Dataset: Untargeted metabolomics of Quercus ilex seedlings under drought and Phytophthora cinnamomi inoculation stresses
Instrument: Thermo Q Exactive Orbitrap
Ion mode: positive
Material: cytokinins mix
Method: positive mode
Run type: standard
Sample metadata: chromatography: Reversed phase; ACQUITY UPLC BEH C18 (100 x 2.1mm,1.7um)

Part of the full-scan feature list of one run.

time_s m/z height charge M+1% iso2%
173 204.008 9.9e4 - - -
174 127.075 1.8e5 - - -
174 74.068 1.1e5 - - -
174 302.941 8.8e4 - - -
174 149.059 8.4e4 - - -
174 103.075 8.4e4 - - -
174 205.122 7.3e4 - - -
175 241.954 6.6e5 - - -
175 215.937 8.7e4 - - -
176 171.138 1.0e5 - - -
177 125.986 8.2e5 - - -
177 199.169 9.6e4 - - -
177 311.899 8.6e4 - - -
178 127.050 1.1e5 - - -
178 343.339 1.1e5 - - -
178 173.961 8.1e4 - - -
179 130.965 6.2e5 - - -
179 332.885 1.7e5 - - -
179 127.075 1.6e5 - - -
179 307.904 9.9e4 - - -
179 268.966 9.3e4 - - -
179 167.031 8.2e4 - - -
179 162.985 7.1e4 - - -
180 325.915 1.6e5 - - -
180 204.978 8.3e4 - - -
180 182.987 7.3e4 - - -
181 122.974 1.1e6 - - -
181 220.119 5.4e5 - - -
181 413.266 1.0e5 - - -
181 162.958 9.7e4 - - -
181 187.126 8.7e4 - - -
181 263.992 7.9e4 - - -
182 125.986 9.2e5 - - -
182 327.904 1.0e5 - - -
182 215.125 9.6e4 - - -
183 102.055 7.0e4 - - -
183 267.170 2.8e5 - - -
183 163.983 1.8e5 - - -
183 218.984 1.2e5 - - -
184 210.112 1.4e5 - - -
184 185.937 9.9e4 - - -
184 231.011 9.5e4 - - -
184 230.102 8.6e4 - - -
184 136.112 7.3e4 - - -
185 197.042 1.1e5 - - -
186 95.085 1.0e5 - - -
186 133.101 8.6e4 - - -
187 158.027 9.6e4 - - -
187 167.964 8.7e4 - - -
187 103.075 8.0e4 - - -
188 111.023 9.3e5 - - -
188 127.075 2.1e5 - - -
188 163.969 2.1e5 - - -
188 216.979 1.0e5 - - -
188 102.009 1.0e5 - - -
188 126.987 7.3e4 - - -
189 72.081 1.3e5 - - -
189 181.122 9.1e4 - - -
189 185.974 8.4e4 - - -
189 114.055 8.2e4 - - -
191 158.963 2.2e5 - - -
191 103.131 8.1e4 - - -
192 436.342 1.6e5 - - -
192 208.133 1.5e5 - - -
192 98.988 9.4e4 - - -
192 284.906 8.3e4 - - -
192 157.083 1.2e6 - - -
192 217.104 8.6e5 - - -
192 240.180 3.6e5 - - -
192 227.974 1.4e5 - - -
192 467.808 1.3e5 - - -
192 229.952 9.9e4 - - -
192 195.017 9.6e4 - - -
192 250.956 8.7e4 - - -
193 127.075 2.0e5 - - -
193 89.107 1.3e5 - - -
193 135.101 1.1e5 - - -
193 206.102 7.5e4 - - -
194 141.091 2.3e5 - - -
194 180.159 1.3e5 - - -
194 311.936 1.2e5 - - -
195 197.117 9.4e4 - - -
196 145.990 6.8e5 - - -
196 192.138 3.4e5 - - -
196 153.007 1.5e5 - - -
196 204.978 1.0e5 - - -
196 114.055 9.5e4 - - -
196 233.958 2.4e5 - - -
196 188.978 1.7e5 - - -
196 137.025 1.5e5 - - -
197 185.082 2.3e5 - - -
197 130.058 2.3e5 - - -
197 203.016 2.2e5 - - -
197 147.952 1.9e5 - - -
197 144.982 1.1e5 - - -
197 102.055 1.0e5 - - -
198 371.159 4.1e5 - - -
198 113.059 4.0e5 - - -
198 153.054 3.5e5 - - -
198 165.981 3.1e5 - - -
198 86.952 2.5e5 - - -
198 113.034 2.5e5 - - -
198 163.983 2.5e5 - - -
198 95.049 2.0e5 - - -
198 147.014 1.9e5 - - -
198 427.432 1.8e5 - - -
198 102.947 1.7e5 - - -
198 123.983 1.6e5 - - -
198 81.070 1.3e5 - - -
199 318.096 8.5e5 - - -
199 267.170 6.6e5 - - -
199 165.075 6.4e5 - - -
199 340.078 6.3e5 - - -
199 117.971 3.8e5 - - -
199 259.964 3.7e5 - - -
199 149.023 3.2e5 - - -
199 141.002 2.9e5 - - -
199 218.103 2.6e5 - - -
199 137.046 2.5e5 - - -
199 175.997 2.4e5 - - -
199 149.972 2.4e5 - - -
199 151.096 2.3e5 - - -
199 264.125 2.0e5 - - -
199 171.065 2.0e5 - - -
199 200.092 1.9e5 - - -
199 94.065 1.7e5 - - -
199 225.148 1.6e5 - - -
199 128.980 1.4e5 - - -
199 131.034 1.3e5 - - -
200 218.542 1.2e6 - - -
200 337.198 7.6e5 - - -
200 181.083 5.5e5 - - -
200 135.054 3.7e5 - - -
200 149.069 3.6e5 - - -
200 151.061 3.5e5 - - -
200 149.034 2.6e5 - - -
200 439.231 2.5e5 - - -
200 120.043 2.5e5 - - -
200 178.995 1.6e5 - - -
200 146.060 1.5e5 - - -
200 173.961 1.1e5 - - -
200 160.016 1.1e5 - - -
200 105.964 1.1e5 - - -
200 182.936 2.3e5 - - -
200 137.029 1.4e5 - - -
200 100.075 1.3e5 - - -
200 127.015 1.2e5 - - -
200 133.101 1.1e5 - - -
201 206.140 9.9e5 - - -
201 141.091 4.0e5 - - -
201 204.124 2.3e5 - - -
201 430.861 1.5e5 - - -
201 134.039 1.1e5 - - -
202 127.075 2.2e5 - - -
202 220.061 2.1e5 - - -
202 163.984 2.1e5 - - -
202 153.007 1.5e5 - - -
202 208.133 1.3e5 - - -
203 231.083 1.4e5 - - -
203 197.117 1.0e5 - - -
203 148.097 9.5e4 - - -
205 98.980 1.6e5 - - -
205 88.952 9.7e4 - - -
205 171.138 8.7e4 - - -
205 134.980 8.4e4 - - -
205 191.055 7.8e4 - - -
206 190.989 1.6e5 - - -
206 216.979 9.9e4 - - -
207 224.948 2.7e5 - - -
207 436.342 1.3e5 - - -
207 136.112 9.5e4 - - -
208 163.971 2.7e5 - - -
208 98.987 1.9e5 - - -
208 189.127 1.9e5 - - -
208 104.070 8.9e4 - - -
208 185.012 8.2e4 - - -
209 164.980 1.0e6 - - -
209 236.114 5.8e5 - - -
209 296.135 2.3e5 - - -
209 275.110 1.5e5 - - -
209 241.936 1.2e5 - - -
209 183.921 1.2e5 - - -
209 133.065 1.0e5 - - -
209 157.083 1.1e6 - - -
209 135.101 3.9e5 - - -
209 118.990 7.8e4 - - -
210 112.039 1.1e5 - - -
210 215.125 9.5e4 - - -
210 107.070 8.2e4 - - -
211 256.175 2.9e5 - - -
211 174.032 2.5e5 - - -
211 187.126 8.2e4 - - -
212 151.039 1.3e5 - - -
212 132.102 1.0e5 - - -
212 311.052 7.8e4 - - -
213 151.075 1.2e5 - - -
213 184.929 1.0e5 - - -
213 116.107 9.2e4 - - -
213 102.055 8.7e4 - - -
213 72.081 8.3e4 - - -
213 70.980 7.4e4 - - -
214 173.117 9.5e4 - - -
214 268.967 8.5e4 - - -
215 140.070 9.5e4 - - -
216 115.039 4.6e5 - - -
216 149.096 8.8e4 - - -
216 173.961 8.5e4 - - -
217 114.091 1.1e6 - - -
217 154.964 1.7e5 - - -
217 304.930 9.8e4 - - -
217 197.117 7.9e4 - - -
218 190.989 1.6e5 - - -
218 136.073 1.6e5 - - -
218 127.075 1.8e5 - - -
218 95.085 8.5e4 - - -
219 183.921 1.0e5 - - -
219 234.907 9.6e4 - - -
219 160.977 9.5e4 - - -
219 186.045 9.1e4 - - -
220 216.995 8.6e4 - - -
221 261.953 7.1e5 - - -
221 275.110 1.6e5 - - -
221 133.101 1.0e5 - - -
221 311.052 7.9e4 - - -
222 261.131 1.3e6 1 14 -
222 284.206 5.8e5 - - -
222 259.147 9.8e4 - - -
222 371.101 9.6e4 - - -
223 239.149 9.4e5 - - -
223 152.969 3.1e5 - - -
223 291.086 3.0e5 - - -
223 163.983 1.9e5 - - -
223 209.081 1.5e5 - - -
223 116.990 9.7e4 - - -
223 218.994 9.2e4 - - -
223 185.937 8.6e4 - - -
223 158.003 9.1e4 - - -
224 116.984 5.3e5 - - -
224 231.047 8.1e4 - - -
226 198.985 5.1e5 - - -
226 213.959 3.4e5 - - -
226 279.910 1.3e5 - - -
226 80.973 1.0e5 - - -
226 194.074 1.0e5 - - -
226 127.112 8.5e4 - - -
227 132.102 9.7e4 - - -
227 158.027 9.3e4 - - -
228 127.075 2.0e5 - - -
228 216.995 8.6e4 - - -
229 120.020 1.9e5 - - -
229 103.006 1.2e5 - - -
229 214.988 9.4e4 - - -
229 171.138 8.6e4 - - -
230 311.936 1.5e5 - - -
230 218.023 1.1e5 - - -
230 196.154 1.0e5 - - -
231 169.049 2.5e5 - - -
231 245.128 1.3e5 - - -
231 103.131 9.9e4 - - -
231 284.907 9.4e4 - - -
232 88.952 1.0e5 - - -
232 104.070 9.0e4 - - -
232 163.969 2.3e5 - - -
232 98.981 1.9e5 - - -
232 273.167 1.1e5 - - -
232 259.147 9.3e4 - - -
232 137.991 8.8e4 - - -
233 197.078 1.7e5 - - -
233 176.091 1.1e5 - - -
233 157.086 9.6e4 - - -
233 72.081 9.3e4 - - -
234 127.075 2.1e5 - - -
234 98.987 1.8e5 - - -
234 116.990 1.1e5 - - -
234 204.056 8.3e4 - - -
234 293.925 8.2e4 - - -
235 148.002 1.0e5 - - -
236 156.102 2.0e5 - - -
236 167.031 1.3e5 - - -
236 89.107 1.2e5 - - -
236 228.232 9.0e4 - - -
237 188.061 9.3e4 - - -
237 225.148 9.0e4 - - -
238 149.023 3.5e5 - - -
238 199.156 1.5e5 - - -
238 149.096 1.1e5 - - -
238 195.099 1.0e5 - - -
238 151.016 8.7e4 - - -
239 133.101 8.8e4 - - -
240 100.957 9.9e4 - - -
241 169.050 2.5e5 - - -
241 127.075 2.3e5 - - -
241 116.990 1.1e5 - - -
241 134.980 1.0e5 - - -
241 163.027 9.4e4 - - -
241 240.180 9.7e4 - - -
241 102.055 9.0e4 - - -
243 316.211 1.3e5 - - -
243 111.055 9.9e4 - - -
243 148.002 9.0e4 - - -
243 279.910 8.3e4 - - -
244 187.133 1.1e5 - - -
244 171.138 8.8e4 - - -
244 80.973 8.7e4 - - -
244 234.907 8.4e4 - - -
245 145.086 1.4e5 - - -
245 413.266 1.4e5 - - -
245 171.026 1.4e5 - - -
245 148.097 9.9e4 - - -
245 184.929 9.4e4 - - -
245 113.071 8.3e4 - - -
246 371.101 1.0e5 - - -
247 169.086 2.1e5 - - -
247 81.070 1.4e5 - - -
247 201.109 1.4e5 - - -
247 157.086 1.3e5 - - -
247 100.076 9.8e4 - - -
247 162.006 9.0e4 - - -
248 313.925 2.9e5 - - -
248 158.117 1.6e5 - - -
248 116.107 1.4e5 - - -
248 127.015 1.3e5 - - -
249 300.201 1.1e6 1 13 -
249 163.983 2.4e5 - - -
249 174.112 2.2e5 - - -
249 227.974 2.1e5 - - -
249 139.075 1.9e5 - - -
249 149.096 1.4e5 - - -
249 229.952 1.2e5 - - -
249 284.907 1.2e5 - - -
250 238.979 5.6e5 - - -
250 156.102 4.1e5 - - -
250 149.023 3.3e5 - - -
250 227.127 1.5e5 - - -
250 119.085 1.4e5 - - -
250 314.181 1.4e5 - - -
250 133.065 1.4e5 - - -
250 152.008 1.2e5 - - -
250 293.925 9.9e4 - - -
250 186.968 8.3e5 - - -
250 328.232 6.4e5 - - -
250 214.553 5.9e5 - - -
250 217.639 5.3e5 - - -
250 207.086 4.7e5 - - -
250 175.025 4.6e5 - - -
250 79.075 4.5e5 - - -
250 136.061 4.3e5 - - -
250 153.054 3.8e5 - - -
250 319.136 2.8e5 - - -
250 188.091 2.5e5 - - -
250 333.167 2.2e5 - - -
250 367.128 2.2e5 - - -
250 213.953 1.8e5 - - -
250 204.008 1.8e5 - - -
250 229.068 1.7e5 - - -
250 230.935 1.6e5 - - -
250 197.081 1.6e5 - - -
250 218.023 1.4e5 - - -
250 379.875 1.4e5 - - -
250 183.065 1.3e5 - - -
250 86.060 1.2e5 - - -
250 173.977 1.0e5 - - -
250 141.983 9.1e4 - - -
251 305.157 1.4e6 1 15 -
251 283.175 8.7e5 1 18 -
251 164.977 7.7e5 - - -
251 109.065 2.3e5 - - -
251 171.065 2.1e5 - - -
251 87.960 1.8e5 - - -
251 74.068 1.8e5 - - -
251 467.808 1.7e5 - - -
251 251.909 1.4e5 - - -
251 152.070 1.4e5 - - -
251 186.076 1.2e5 - - -
251 184.930 1.0e5 - - -
251 199.938 1.0e5 - - -
251 107.070 1.0e5 - - -
252 172.032 6.7e5 - - -
252 223.997 1.8e5 - - -
252 216.956 1.7e5 - - -
252 218.984 1.3e5 - - -
252 120.044 1.0e5 - - -
253 194.007 8.1e5 - - -
254 101.940 1.3e5 - - -
254 195.099 1.3e5 - - -
255 186.045 1.2e5 - - -
255 171.026 1.1e5 - - -
255 95.085 9.0e4 - - -
256 147.965 1.3e5 - - -
256 262.907 1.0e5 - - -
258 119.979 3.1e5 - - -
258 209.081 1.7e5 - - -
258 158.017 1.6e5 - - -
258 196.154 1.3e5 - - -
258 194.074 1.3e5 - - -
258 290.196 1.2e5 - - -
258 176.091 1.2e5 - - -
258 88.039 8.9e5 - - -
258 86.952 3.7e5 - - -
258 396.168 2.9e5 - - -
